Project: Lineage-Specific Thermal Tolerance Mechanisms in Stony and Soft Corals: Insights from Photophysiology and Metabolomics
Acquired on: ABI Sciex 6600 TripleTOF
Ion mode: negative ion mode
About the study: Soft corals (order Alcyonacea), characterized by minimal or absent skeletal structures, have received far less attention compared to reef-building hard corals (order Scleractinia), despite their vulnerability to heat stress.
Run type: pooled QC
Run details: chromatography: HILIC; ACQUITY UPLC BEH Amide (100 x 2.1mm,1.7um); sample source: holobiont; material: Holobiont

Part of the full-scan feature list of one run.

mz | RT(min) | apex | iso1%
180.030 | 0.52 | 5.8e8 | 8
226.072 | 0.52 | 3.9e8 | 11
230.093 | 0.52 | 2.6e8 | 13
177.031 | 0.52 | 2.5e8 | 10
223.072 | 0.52 | 2.2e8 | 10
253.083 | 0.52 | 1.1e8 | 12
149.036 | 0.52 | 7.7e7 | 7
267.062 | 0.52 | 7.3e7 | 12
218.057 | 0.52 | 7.1e7 | 10
624.205 | 0.52 | 5.4e7 | 25
638.221 | 0.52 | 5.1e7 | 34
184.052 | 0.52 | 4.9e7 | -
213.040 | 0.52 | 4.8e7 | 10
110.025 | 0.52 | 4.6e7 | -
223.036 | 0.52 | 3.2e7 | -
179.046 | 0.52 | 2.9e7 | -
406.162 | 0.52 | 2.5e7 | -
136.004 | 0.52 | 2.3e7 | -
209.021 | 0.52 | 2.2e7 | -
205.160 | 0.52 | 1.6e7 | -
105.046 | 0.52 | 1.6e7 | -
380.110 | 0.53 | 8.4e7 | 19
460.103 | 0.53 | 8.2e7 | -
596.436 | 0.53 | 7.6e7 | -
670.204 | 0.53 | 5.4e7 | -
631.193 | 0.53 | 4.9e7 | -
334.068 | 0.53 | 2.6e7 | -
221.057 | 0.53 | 2.5e7 | -
239.067 | 0.53 | 2.3e7 | -
290.115 | 0.53 | 2.0e7 | -
212.093 | 0.53 | 1.7e7 | -
96.960 | 0.54 | 3.8e8 | -
189.067 | 0.54 | 2.3e8 | 12
234.077 | 0.54 | 1.1e8 | 15
233.057 | 0.54 | 9.8e7 | -
438.152 | 0.54 | 8.7e7 | 22
126.987 | 0.54 | 7.5e7 | -
776.307 | 0.54 | 4.3e7 | 37
125.995 | 0.54 | 3.6e7 | -
374.066 | 0.54 | 2.8e7 | -
572.436 | 0.54 | 2.1e7 | -
231.078 | 0.54 | 2.0e7 | -
334.203 | 0.54 | 2.0e7 | -
545.156 | 0.54 | 1.9e7 | -
98.956 | 0.54 | 1.7e7 | -
212.056 | 0.55 | 1.2e8 | 8
486.250 | 0.55 | 1.2e8 | 30
151.051 | 0.55 | 8.3e7 | 10
424.136 | 0.55 | 6.7e7 | 23
649.237 | 0.55 | 5.8e7 | 33
166.015 | 0.55 | 4.9e7 | 9
209.093 | 0.55 | 2.8e7 | -
446.121 | 0.55 | 2.1e7 | -
616.462 | 0.55 | 2.1e7 | 35
643.288 | 0.55 | 2.0e7 | -
602.446 | 0.55 | 2.0e7 | -
308.089 | 0.56 | 3.2e9 | 14
399.141 | 0.56 | 4.6e8 | 20
524.189 | 0.56 | 1.1e8 | 25
390.131 | 0.56 | 6.8e7 | -
492.163 | 0.56 | 4.9e7 | 25
238.072 | 0.56 | 4.1e7 | 11
376.151 | 0.56 | 3.1e7 | -
334.105 | 0.56 | 2.5e7 | 19
499.157 | 0.56 | 2.3e7 | -
192.030 | 0.56 | 2.1e7 | -
434.157 | 0.56 | 1.7e7 | -
250.072 | 0.56 | 1.6e7 | -
170.046 | 0.57 | 1.0e9 | 8
110.976 | 0.57 | 2.2e8 | -
124.004 | 0.57 | 1.9e8 | 6
367.115 | 0.57 | 1.4e8 | 16
339.120 | 0.57 | 1.2e8 | 17
156.067 | 0.57 | 1.0e8 | 7
321.073 | 0.57 | 8.3e7 | 16
376.115 | 0.57 | 7.5e7 | -
385.125 | 0.57 | 5.3e7 | 18
124.040 | 0.57 | 5.2e7 | 9
126.056 | 0.57 | 4.4e7 | 7
369.131 | 0.57 | 3.7e7 | -
175.051 | 0.57 | 3.2e7 | -
253.047 | 0.57 | 2.9e7 | -
142.051 | 0.57 | 2.8e7 | -
96.009 | 0.57 | 2.7e7 | -
220.062 | 0.57 | 2.7e7 | -
590.447 | 0.57 | 2.6e7 | 40
478.147 | 0.57 | 2.1e7 | -
249.088 | 0.57 | 2.1e7 | -
222.077 | 0.57 | 2.0e7 | -
604.462 | 0.57 | 1.9e7 | 36
362.099 | 0.57 | 1.8e7 | -
510.173 | 0.57 | 1.7e7 | -
193.038 | 0.57 | 1.7e7 | -
337.104 | 0.57 | 1.6e7 | -
294.073 | 0.58 | 1.2e9 | 12
353.099 | 0.58 | 3.1e7 | -
588.431 | 0.58 | 3.1e7 | 47
241.047 | 0.58 | 2.6e7 | -
249.153 | 0.58 | 2.2e7 | -
452.131 | 0.58 | 2.1e7 | -
421.137 | 0.58 | 2.0e7 | -
307.058 | 0.58 | 1.7e7 | -
210.041 | 0.58 | 1.7e7 | -
224.057 | 0.58 | 1.6e7 | -
280.058 | 0.60 | 7.3e7 | 10
572.251 | 0.60 | 4.2e7 | 39
647.160 | 0.60 | 2.9e7 | -
209.057 | 0.61 | 7.2e9 | 10
561.123 | 0.61 | 2.7e8 | 26
182.046 | 0.61 | 1.5e8 | 9
210.054 | 0.61 | 5.4e7 | -
137.012 | 0.61 | 2.2e7 | -
136.004 | 0.61 | 1.7e7 | -
789.555 | 0.62 | 6.5e7 | 51
438.152 | 0.62 | 1.5e7 | -
219.077 | 0.63 | 2.0e7 | -
211.072 | 0.63 | 1.9e7 | -
270.062 | 0.63 | 1.9e7 | -
224.093 | 0.63 | 1.8e7 | -
491.142 | 0.64 | 4.1e7 | 20
687.363 | 0.64 | 2.8e7 | -
405.278 | 0.65 | 5.1e9 | 23
403.262 | 0.65 | 3.3e9 | 23
391.262 | 0.65 | 9.7e8 | 24
377.246 | 0.65 | 7.6e8 | 22
431.293 | 0.65 | 3.8e8 | 26
417.278 | 0.65 | 3.1e8 | 25
124.991 | 0.65 | 2.8e8 | -
389.246 | 0.65 | 2.5e8 | 18
503.326 | 0.65 | 2.0e8 | 26
419.294 | 0.65 | 1.4e8 | 26
120.009 | 0.65 | 1.4e8 | -
165.067 | 0.65 | 8.4e7 | -
476.315 | 0.65 | 7.3e7 | 29
400.125 | 0.65 | 7.3e7 | 21
138.056 | 0.65 | 6.0e7 | 9
213.077 | 0.65 | 5.8e7 | 12
267.269 | 0.65 | 5.7e7 | -
765.483 | 0.65 | 5.6e7 | -
564.331 | 0.65 | 4.2e7 | 23
408.243 | 0.65 | 3.9e7 | -
375.231 | 0.65 | 3.7e7 | -
275.077 | 0.65 | 3.7e7 | -
550.315 | 0.65 | 3.5e7 | 33
138.020 | 0.65 | 3.4e7 | -
293.115 | 0.65 | 3.4e7 | 19
149.036 | 0.65 | 3.4e7 | -
392.248 | 0.65 | 2.8e7 | -
184.062 | 0.65 | 2.6e7 | -
237.052 | 0.65 | 2.5e7 | -
517.342 | 0.65 | 2.4e7 | -
296.078 | 0.65 | 2.2e7 | -
531.357 | 0.65 | 2.2e7 | 30
435.288 | 0.65 | 2.1e7 | -
401.246 | 0.65 | 1.9e7 | -
509.087 | 0.65 | 1.8e7 | 21
268.273 | 0.65 | 1.8e7 | -
283.094 | 0.65 | 1.8e7 | -
249.052 | 0.65 | 1.6e7 | -
167.035 | 0.66 | 1.6e8 | 11
240.088 | 0.66 | 1.0e8 | 11
433.310 | 0.66 | 7.8e7 | 29
227.202 | 0.66 | 3.8e7 | -
199.061 | 0.66 | 3.4e7 | -
524.189 | 0.66 | 2.5e7 | -
331.265 | 0.66 | 2.3e7 | -
335.223 | 0.66 | 2.3e7 | 16
317.212 | 0.66 | 2.0e7 | 20
153.019 | 0.66 | 2.0e7 | -
319.228 | 0.66 | 1.8e7 | -
165.031 | 0.66 | 1.8e7 | -
152.996 | 0.66 | 1.6e7 | -
359.296 | 0.66 | 1.6e7 | 34
83.025 | 0.67 | 1.7e7 | -
226.072 | 0.68 | 6.0e7 | -
92.025 | 0.68 | 1.7e7 | -
242.067 | 0.69 | 2.5e8 | 12
227.056 | 0.69 | 5.9e7 | 9
254.067 | 0.71 | 4.1e7 | 12
116.929 | 0.71 | 1.8e7 | -
193.062 | 0.72 | 2.0e7 | -
303.233 | 0.73 | 4.2e8 | 22
150.056 | 0.73 | 4.5e7 | 12
789.555 | 0.73 | 1.7e7 | 40
209.057 | 0.74 | 6.1e9 | 10
561.123 | 0.74 | 1.3e8 | 32
228.051 | 0.74 | 6.7e7 | 10
327.233 | 0.74 | 3.4e7 | 25
301.217 | 0.75 | 1.3e8 | 22
400.125 | 0.75 | 8.5e7 | 17
283.264 | 0.75 | 7.4e7 | 18
281.249 | 0.75 | 6.0e7 | 19
184.062 | 0.75 | 3.1e7 | 10
214.072 | 0.76 | 1.8e8 | 9
279.233 | 0.76 | 1.2e8 | 17
275.202 | 0.77 | 1.2e8 | 20
277.217 | 0.77 | 1.2e8 | 19
194.046 | 0.77 | 5.3e7 | 14
120.009 | 0.77 | 5.1e7 | -
275.077 | 0.77 | 4.4e7 | 13
293.114 | 0.77 | 3.3e7 | 17
126.970 | 0.77 | 2.4e7 | -
241.083 | 0.77 | 1.7e7 | 19
255.233 | 0.78 | 5.2e8 | 17
253.217 | 0.78 | 2.5e8 | 18
122.025 | 0.78 | 8.3e7 | 8
85.004 | 0.79 | 9.0e7 | -
112.040 | 0.79 | 4.4e7 | -
251.202 | 0.79 | 2.8e7 | 20
97.029 | 0.79 | 2.1e7 | -
241.217 | 0.79 | 1.7e7 | 13
195.041 | 0.80 | 5.7e8 | 9
249.186 | 0.80 | 2.6e7 | -
227.202 | 0.81 | 1.8e8 | 14
431.293 | 0.81 | 1.6e8 | 26
112.004 | 0.81 | 3.2e7 | 6
126.970 | 0.81 | 2.1e7 | -
417.278 | 0.83 | 1.2e8 | 25
165.067 | 0.83 | 3.3e7 | -
225.186 | 0.83 | 2.9e7 | 18
403.262 | 0.84 | 1.3e9 | 22
80.917 | 0.84 | 1.1e8 | -
78.919 | 0.84 | 1.1e8 | -
317.212 | 0.84 | 2.8e7 | 28
116.929 | 0.84 | 2.6e7 | -
313.104 | 0.84 | 2.1e7 | 14
267.269 | 0.84 | 1.6e7 | 21
389.246 | 0.85 | 7.5e7 | 27
224.024 | 0.85 | 4.2e7 | 7
124.004 | 0.85 | 3.8e7 | -
273.186 | 0.85 | 2.7e7 | 23
199.170 | 0.85 | 2.0e7 | -
106.981 | 0.86 | 5.8e7 | -
339.120 | 0.86 | 1.8e7 | 22
85.004 | 0.87 | 5.2e7 | -
278.981 | 0.87 | 1.8e7 | -
276.983 | 0.87 | 1.8e7 | -
80.917 | 0.90 | 2.5e9 | -
78.919 | 0.93 | 2.4e9 | -
178.844 | 0.93 | 6.0e7 | -
160.843 | 0.93 | 2.6e7 | -
80.917 | 0.96 | 2.6e9 | -
292.978 | 0.96 | 3.0e8 | 9
122.976 | 0.96 | 2.0e7 | -
180.842 | 0.97 | 5.9e7 | -
78.922 | 0.97 | 1.9e7 | -
417.241 | 1.03 | 1.7e7 | 25
275.077 | 1.05 | 3.5e7 | 10
137.941 | 1.05 | 2.5e7 | -
83.025 | 1.05 | 2.4e7 | -
177.034 | 1.05 | 2.0e7 | 8
135.945 | 1.06 | 6.3e7 | -
126.970 | 1.06 | 2.2e7 | -
92.025 | 1.06 | 2.0e7 | -
408.243 | 1.06 | 1.8e7 | 22
85.004 | 1.07 | 1.1e8 | -
210.008 | 1.07 | 5.9e7 | 7
335.223 | 1.07 | 5.3e7 | 26
194.046 | 1.07 | 2.8e7 | 10
150.056 | 1.07 | 2.3e7 | -
564.331 | 1.08 | 2.2e7 | 28
433.309 | 1.09 | 4.8e7 | 27
365.270 | 1.09 | 2.3e7 | 29
419.293 | 1.10 | 9.1e7 | 26
122.025 | 1.10 | 6.0e7 | 8
149.995 | 1.10 | 4.4e7 | 7
182.997 | 1.10 | 2.3e7 | -
195.041 | 1.11 | 9.8e7 | 9
124.004 | 1.11 | 2.7e7 | -
87.009 | 1.11 | 1.8e7 | -
405.277 | 1.12 | 3.3e9 | 23
553.269 | 1.12 | 8.0e7 | -
122.976 | 1.12 | 6.6e7 | 2
524.189 | 1.12 | 1.8e7 | 31
619.337 | 1.13 | 1.0e8 | 34
391.262 | 1.15 | 5.8e8 | 23
377.246 | 1.15 | 4.0e8 | 22
80.917 | 1.15 | 4.2e7 | -
605.321 | 1.15 | 2.4e7 | 37
819.530 | 1.15 | 2.0e7 | -
791.499 | 1.15 | 1.9e7 | 44
554.272 | 1.16 | 2.4e7 | 24
765.483 | 1.18 | 6.8e7 | 43
763.467 | 1.18 | 6.1e7 | 46
169.051 | 1.18 | 5.7e7 | 10
138.056 | 1.18 | 2.7e7 | 9
101.024 | 1.18 | 2.1e7 | -
591.305 | 1.19 | 2.0e7 | 31
214.072 | 1.20 | 5.2e7 | 10
117.019 | 1.22 | 2.4e7 | -
126.970 | 1.22 | 2.4e7 | -
87.009 | 1.24 | 5.5e7 | 4
249.028 | 1.24 | 2.7e7 | 8
141.019 | 1.24 | 1.6e7 | -
101.024 | 1.26 | 3.8e7 | 5
331.078 | 1.27 | 2.0e8 | 13
276.047 | 1.27 | 3.9e7 | 10
186.041 | 1.27 | 2.2e7 | 7
117.019 | 1.31 | 3.5e7 | -
89.024 | 1.33 | 7.3e7 | 4
664.428 | 1.38 | 1.6e7 | 42
159.030 | 1.45 | 6.8e7 | 7
85.004 | 1.51 | 9.0e7 | -
503.326 | 1.54 | 8.1e7 | 29
124.004 | 1.54 | 4.7e7 | 6
111.020 | 1.54 | 3.7e7 | 4
476.315 | 1.54 | 2.2e7 | 27
163.018 | 1.55 | 6.2e7 | 5
136.007 | 1.55 | 5.7e7 | 4
116.929 | 1.55 | 4.4e7 | -
85.004 | 1.59 | 1.1e8 | -
83.025 | 1.60 | 3.2e7 | 4
90.010 | 1.60 | 3.0e7 | -
92.025 | 1.60 | 3.0e7 | -
399.141 | 1.61 | 7.4e7 | 21
136.007 | 1.64 | 2.9e7 | -
75.009 | 1.67 | 7.5e7 | -
544.386 | 1.69 | 1.9e7 | 34
103.004 | 1.72 | 4.2e7 | -
648.397 | 1.73 | 3.0e7 | 36
75.009 | 1.76 | 9.4e7 | -
103.004 | 1.76 | 4.6e7 | -
385.125 | 1.81 | 1.9e7 | 20
85.004 | 1.82 | 9.4e7 | -
92.025 | 1.83 | 2.5e7 | -
103.004 | 1.90 | 3.2e8 | 4
143.035 | 1.93 | 2.9e7 | 9
292.067 | 1.94 | 9.9e8 | 11
103.004 | 1.94 | 4.1e8 | 4
224.033 | 1.94 | 2.0e8 | 8
251.052 | 1.94 | 3.8e7 | 9
204.051 | 1.94 | 1.9e7 | 7
886.626 | 1.94 | 1.6e7 | 54
782.615 | 1.94 | 1.6e7 | 49
75.009 | 1.95 | 1.1e8 | 2
161.046 | 1.95 | 6.8e7 | 8
95.952 | 1.95 | 3.4e7 | -
231.062 | 1.95 | 3.3e7 | 10
188.056 | 1.95 | 2.4e7 | 8
196.065 | 1.96 | 1.8e8 | 6
300.076 | 1.96 | 5.8e7 | 11
95.952 | 1.96 | 3.6e7 | -
305.176 | 1.96 | 3.1e7 | 23
71.014 | 1.96 | 3.0e7 | 4
116.929 | 1.96 | 2.9e7 | -
221.067 | 1.96 | 2.4e7 | 10
122.976 | 1.96 | 2.3e7 | -
96.960 | 1.96 | 2.3e7 | -
678.444 | 1.96 | 2.0e7 | 41
248.078 | 1.96 | 2.0e7 | 13
136.991 | 1.96 | 1.9e7 | 9
574.433 | 1.97 | 3.7e7 | 35
90.010 | 1.97 | 2.5e7 | -
182.049 | 2.00 | 1.8e8 | 6
113.024 | 2.00 | 4.3e7 | 6
650.413 | 2.00 | 2.5e7 | 35
560.417 | 2.00 | 2.5e7 | 35
101.024 | 2.02 | 8.6e7 | 5
726.553 | 2.02 | 2.3e7 | 49
305.088 | 2.02 | 2.3e7 | 13
306.120 | 2.02 | 1.5e7 | 14
546.401 | 2.03 | 1.6e8 | 34
505.341 | 2.03 | 2.4e7 | 30
212.002 | 2.05 | 8.9e7 | 9
532.386 | 2.05 | 2.0e7 | 31
116.929 | 2.06 | 3.4e7 | -
215.002 | 2.07 | 1.4e8 | -
85.004 | 2.07 | 1.1e8 | -
94.981 | 2.07 | 9.2e7 | -
245.013 | 2.07 | 5.0e7 | -
83.025 | 2.07 | 3.2e7 | 4
92.025 | 2.07 | 3.0e7 | -
242.013 | 2.08 | 3.7e7 | 10
166.018 | 2.08 | 2.8e7 | -
193.029 | 2.09 | 2.5e7 | -
230.013 | 2.10 | 1.7e7 | 10
85.004 | 2.11 | 1.2e8 | -
184.025 | 2.11 | 5.5e7 | 8
93.009 | 2.11 | 1.6e7 | -
83.025 | 2.15 | 3.5e7 | -
680.514 | 2.20 | 2.1e7 | 46
85.004 | 2.34 | 1.2e8 | -
91.030 | 2.34 | 1.9e7 | -
837.613 | 2.36 | 3.6e7 | 53
854.628 | 2.37 | 4.6e7 | 56
780.591 | 2.37 | 4.1e7 | 49
696.509 | 2.37 | 3.0e7 | 38
840.613 | 2.37 | 1.6e7 | -
750.545 | 2.38 | 3.9e7 | 51
480.381 | 2.39 | 6.8e7 | 29
453.370 | 2.39 | 3.4e7 | 30
826.597 | 2.39 | 1.7e7 | 51
752.559 | 2.39 | 1.6e7 | 43
79.030 | 2.39 | 1.6e7 | -
248.080 | 2.40 | 2.4e7 | 25
858.610 | 2.40 | 2.0e7 | 49
92.025 | 2.43 | 3.4e7 | -
83.025 | 2.43 | 3.4e7 | -
91.030 | 2.43 | 2.0e7 | -
452.350 | 2.44 | 5.9e7 | 26
